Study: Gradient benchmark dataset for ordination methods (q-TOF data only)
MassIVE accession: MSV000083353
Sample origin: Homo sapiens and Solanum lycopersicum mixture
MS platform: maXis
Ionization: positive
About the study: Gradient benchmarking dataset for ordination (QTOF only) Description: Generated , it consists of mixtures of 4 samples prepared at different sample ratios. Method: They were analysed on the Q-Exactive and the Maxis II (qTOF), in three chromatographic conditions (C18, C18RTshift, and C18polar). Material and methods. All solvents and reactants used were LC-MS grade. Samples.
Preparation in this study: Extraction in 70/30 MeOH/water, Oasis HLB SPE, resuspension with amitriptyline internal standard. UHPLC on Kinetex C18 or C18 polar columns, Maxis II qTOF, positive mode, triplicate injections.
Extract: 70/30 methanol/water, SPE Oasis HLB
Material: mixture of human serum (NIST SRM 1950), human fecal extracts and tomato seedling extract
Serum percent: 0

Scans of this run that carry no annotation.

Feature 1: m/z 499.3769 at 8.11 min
strong (>30%): 499.3745
medium (5-30%): 469.3646 497.3542
weak (<5%): 165.0930 171.0352 184.0710 237.1445 470.3701 481.3391 483.3471

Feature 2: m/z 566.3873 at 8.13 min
strong (>30%): 165.0900
medium (5-30%): 166.0928 205.1220 426.3494 427.3545
weak (<5%): 191.1063 428.3607

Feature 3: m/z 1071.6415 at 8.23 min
strong (>30%): 501.3518 593.2600 594.2644
medium (5-30%): 155.0694 308.1269 498.3527 499.3357 499.3748 502.3581 595.2613

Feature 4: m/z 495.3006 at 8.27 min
strong (>30%): 113.9760 255.1032 273.1153 291.1258
medium (5-30%): 115.9526 131.9870 149.0941 275.1510 292.1277 495.3057

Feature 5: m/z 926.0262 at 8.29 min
strong (>30%): 371.1366 484.2201 597.3045 668.3393
medium (5-30%): 183.1487 274.0845 456.2285 485.2236 598.3080 739.3753

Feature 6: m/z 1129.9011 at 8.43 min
strong (>30%): 359.2932
medium (5-30%): 135.1168 245.2253 323.2727 341.2816 360.2968
weak (<5%): 149.1316 163.1480 263.2001 342.2840

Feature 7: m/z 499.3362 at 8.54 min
strong (>30%): 327.2913 335.2552 497.3555 499.3385
medium (5-30%): 98.9859 173.0239 328.2923 336.2559 337.2708 481.3406

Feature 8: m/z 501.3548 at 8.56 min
strong (>30%): 501.3544
medium (5-30%): 327.2847 335.2472 337.2727 499.3390
weak (<5%): 98.9822 125.9908 147.1181 338.2712 498.4275

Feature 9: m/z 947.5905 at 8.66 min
strong (>30%): 947.5894
medium (5-30%): 517.2860
weak (<5%): 155.0758 173.0153 199.0975 213.1051 375.2477 513.3634 527.3322 706.1295

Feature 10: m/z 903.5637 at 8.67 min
strong (>30%): 903.5651
weak (<5%): 184.0735 213.1138 229.0430 267.1209 293.0954 433.2925 442.9406 471.2377 901.4919

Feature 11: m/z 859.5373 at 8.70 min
strong (>30%): 859.5365
weak (<5%): 133.0905 155.0679 263.2495 394.0813 443.3393 501.3506 502.3394 502.3731 857.4953

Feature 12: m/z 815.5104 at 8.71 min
strong (>30%): 815.5120
weak (<5%): 251.0277 353.2127 354.8003 429.2838 477.2311 517.2965 518.2886 521.2673 533.2567

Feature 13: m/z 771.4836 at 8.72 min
strong (>30%): 771.4833
weak (<5%): 184.0655 191.1057 207.1042 295.1450 353.1956 422.3236 473.3597 477.2985 502.2793

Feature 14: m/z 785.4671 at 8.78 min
strong (>30%): 785.4656
weak (<5%): 135.1138 181.0803 184.0716 239.1058 317.1660 490.3378 491.3300 727.4642 728.4778

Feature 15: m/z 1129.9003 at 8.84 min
strong (>30%): 359.2928
medium (5-30%): 341.2825 360.2963
weak (<5%): 195.1370 249.1841 323.2722 342.2859

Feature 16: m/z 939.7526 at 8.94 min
strong (>30%): 357.2301 639.4852 640.4892
medium (5-30%): 339.2195 358.2332 375.2406 641.4918
weak (<5%): 340.2232

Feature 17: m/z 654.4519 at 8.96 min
strong (>30%): 336.1746 337.1790 355.1929
medium (5-30%): 256.0739 299.1156 334.1621 339.1834 354.1882 356.1940 368.1652

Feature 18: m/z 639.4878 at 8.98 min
strong (>30%): 339.2191 357.2303
medium (5-30%): 321.2112 323.2557 340.2229 358.2324 375.2412 639.4819
weak (<5%): 339.2833 341.2267

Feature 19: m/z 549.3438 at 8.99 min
strong (>30%): 257.1643
medium (5-30%): 180.1024 255.1484 258.1665 422.2412 423.2448
weak (<5%): 167.0932 181.1051 229.1724 547.3476

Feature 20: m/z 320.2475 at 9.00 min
strong (>30%): 107.0817 125.0875 151.1116 153.1268 162.0161 203.0574 233.1524 241.1077 243.1266 245.1078

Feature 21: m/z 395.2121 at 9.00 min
strong (>30%): 259.0626
medium (5-30%): 131.9854 173.0115 174.9892 241.0567 245.0461 260.0649 336.1830 337.1781 339.2188

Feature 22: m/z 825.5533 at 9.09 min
strong (>30%): 825.5536
medium (5-30%): 323.2552 471.3449 523.3369 533.2706
weak (<5%): 265.1185 403.1867 443.3285 527.3278 566.3837

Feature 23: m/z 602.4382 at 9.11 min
strong (>30%): 255.2090 385.3054 524.4058 542.4192 543.4197 602.4380
medium (5-30%): 161.0943 495.3831 525.4228 585.4335

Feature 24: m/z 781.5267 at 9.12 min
strong (>30%): 781.5266
medium (5-30%): 184.0722 416.3153 779.4033
weak (<5%): 149.1344 185.0773 219.1435 289.2157 341.2286 359.2839

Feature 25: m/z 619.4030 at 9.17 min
strong (>30%): 477.9886 540.0050 558.0156 619.4019
medium (5-30%): 331.9540 393.9703 413.9755 415.9705 455.9867 475.9934

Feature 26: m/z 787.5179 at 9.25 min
strong (>30%): 184.0728 431.2441 449.2552 787.5195
medium (5-30%): 357.2812 397.2682 413.2308 432.2506 450.2590 785.5056

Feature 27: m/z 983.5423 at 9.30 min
strong (>30%): 983.5397
medium (5-30%): 505.3524
weak (<5%): 99.0422 299.1342 355.2249 457.3278 499.3295 548.3469 549.3534 685.4377

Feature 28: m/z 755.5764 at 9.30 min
strong (>30%): 321.2391 457.3285
medium (5-30%): 322.2450 455.3124 456.3213 458.3320
weak (<5%): 184.0728 459.3356

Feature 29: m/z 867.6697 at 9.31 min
strong (>30%): 273.2213 415.3183 433.3293
medium (5-30%): 255.2103 274.2247 357.2820 416.3233 417.3343 434.3334 435.3375

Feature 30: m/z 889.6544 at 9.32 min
strong (>30%): 455.3114 457.3266
medium (5-30%): 456.3185 458.3303
weak (<5%): 459.3323

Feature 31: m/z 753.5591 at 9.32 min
strong (>30%): 321.2392 457.3286
medium (5-30%): 322.2436 455.3105 456.3152 458.3315
weak (<5%): 321.1844 605.3987

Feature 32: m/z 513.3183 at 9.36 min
strong (>30%): 341.3043
medium (5-30%): 98.9823 104.1064 155.0107 184.0733 342.3067
weak (<5%): 124.9983 173.0196 341.2602 511.3823

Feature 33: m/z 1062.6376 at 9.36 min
strong (>30%): 1062.6353
medium (5-30%): 343.2191
weak (<5%): 355.2161 415.2163 760.3157 762.3186 764.4346 822.4112

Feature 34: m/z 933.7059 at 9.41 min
strong (>30%): 635.4550 636.4587
medium (5-30%): 337.2043 355.2149 356.2183 373.2252 637.4612

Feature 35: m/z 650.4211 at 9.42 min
strong (>30%): 371.1873 373.1875
medium (5-30%): 215.0574 271.0845 334.1587 350.1528 353.1762 355.1765 370.1896 372.1908

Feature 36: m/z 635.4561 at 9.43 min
strong (>30%): 337.2056 355.2148
medium (5-30%): 338.2074 356.2190 373.2238 374.2294 635.4554
weak (<5%): 184.0736 321.2426

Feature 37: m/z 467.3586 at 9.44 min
strong (>30%): 337.2034 355.2145
medium (5-30%): 141.1284 165.0903 166.0937 338.2094 356.2182 373.2249 374.2271
weak (<5%): 357.2178

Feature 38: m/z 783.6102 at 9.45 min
strong (>30%): 484.3513 485.3582
medium (5-30%): 184.0715 321.2749 483.3455 486.3622 487.3645
weak (<5%): 321.2404

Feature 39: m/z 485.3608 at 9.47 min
strong (>30%): 321.2744 485.3599
medium (5-30%): 322.2802 355.2151
weak (<5%): 123.0411 133.0980 195.1364 310.2162 321.2243 483.3118

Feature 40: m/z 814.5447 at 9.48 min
strong (>30%): 498.2782 499.2842 516.2902
medium (5-30%): 485.3656 496.2751 498.2209 500.2858 517.2848 517.3328 530.2674

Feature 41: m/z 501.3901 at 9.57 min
strong (>30%): 501.3855
medium (5-30%): 321.2794 499.3336 499.3713
weak (<5%): 84.0806 227.0627 305.0995 483.3390 483.3848 486.3412

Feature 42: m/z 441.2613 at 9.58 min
strong (>30%): 165.0912 187.0347
medium (5-30%): 145.0990 149.0968 151.0759 205.1230
weak (<5%): 121.1028 133.1008 217.1201 425.3395

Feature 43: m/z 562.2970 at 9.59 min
strong (>30%): 498.2799 499.2841
medium (5-30%): 356.1416 414.1808 480.2772 481.2741 496.2713 500.2786 515.2420 548.3802

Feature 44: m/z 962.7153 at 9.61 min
strong (>30%): 484.3492 485.3578 501.3532
medium (5-30%): 165.0870 486.3594 497.3216 499.3300 501.2797 502.3549 503.3602

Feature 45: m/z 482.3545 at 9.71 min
strong (>30%): 165.0901 321.2765
medium (5-30%): 109.0998 137.0941 166.0928 186.0681 205.1216 322.2752
weak (<5%): 165.0529 337.2410

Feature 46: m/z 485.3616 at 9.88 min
strong (>30%): 485.3592
medium (5-30%): 321.2753 322.2809
weak (<5%): 109.1010 165.0961 186.0690 482.3724 483.3650

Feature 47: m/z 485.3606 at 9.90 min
strong (>30%): 485.3596
medium (5-30%): 321.2760 322.2791
weak (<5%): 95.0855 165.0888 166.0958 187.0405 323.2790 483.3376 483.3813

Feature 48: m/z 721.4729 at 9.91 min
strong (>30%): 721.4709
medium (5-30%): 285.1725
weak (<5%): 84.0771 148.9902 267.1599 273.1363 303.1820 329.1578 421.2560 471.3559

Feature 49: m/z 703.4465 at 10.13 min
strong (>30%): 229.1548
medium (5-30%): 123.0781 184.0721 201.0737 230.1569 300.0906 575.5047 593.4461
weak (<5%): 183.1452 317.1800

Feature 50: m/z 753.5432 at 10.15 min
strong (>30%): 592.4364 593.4388
medium (5-30%): 177.0313 593.3821 608.4295 609.4370 610.4554 611.4490 717.5228 718.5256

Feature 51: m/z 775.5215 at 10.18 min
strong (>30%): 775.5234
medium (5-30%): 133.1023 134.0894 317.1797 363.1674 773.5049
weak (<5%): 184.0721 431.1818 757.5078 773.4056

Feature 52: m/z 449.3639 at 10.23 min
strong (>30%): 151.0747 177.0918 191.1060
medium (5-30%): 152.0794 164.0834 165.0916 189.0894 192.1096 205.1220 217.1204

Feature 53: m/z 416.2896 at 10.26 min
strong (>30%): 165.0904
medium (5-30%): 149.0981 164.0820 166.0909 205.1231 416.2924
weak (<5%): 137.0964 163.1074 177.0879 229.2003

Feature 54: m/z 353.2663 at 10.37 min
strong (>30%): 142.9981 170.9943 174.9870 181.0500 185.0089 189.0045 191.0021 199.0262 203.0198
medium (5-30%): 176.9856

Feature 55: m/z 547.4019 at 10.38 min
strong (>30%): 311.1885
medium (5-30%): 293.1782 312.1912 329.2001
weak (<5%): 294.1831

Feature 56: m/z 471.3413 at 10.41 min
strong (>30%): 471.3445
medium (5-30%): 95.0868 121.0997 189.0528 237.1450 307.1064 321.2774 369.2836 468.3532 469.3300

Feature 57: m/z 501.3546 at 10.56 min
strong (>30%): 501.3557
medium (5-30%): 499.3410 499.3748
weak (<5%): 141.0026 153.0533 219.0604 253.1395 344.1839 469.3652 498.2757

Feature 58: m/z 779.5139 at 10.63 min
strong (>30%): 184.0742 779.5149
medium (5-30%): 133.0851 311.1914
weak (<5%): 125.0033 151.0752 185.0677 197.0712 374.2976 730.4783

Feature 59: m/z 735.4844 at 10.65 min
strong (>30%): 735.4857
medium (5-30%): 165.0889 179.0483 184.0710 189.0290 308.0871 605.4009 606.3942 733.4751
weak (<5%): 487.3195

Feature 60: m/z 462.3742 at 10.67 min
strong (>30%): 165.0914 205.1218
medium (5-30%): 164.0843 166.0977 178.0989 203.1075 206.1258 444.3584
weak (<5%): 204.1094
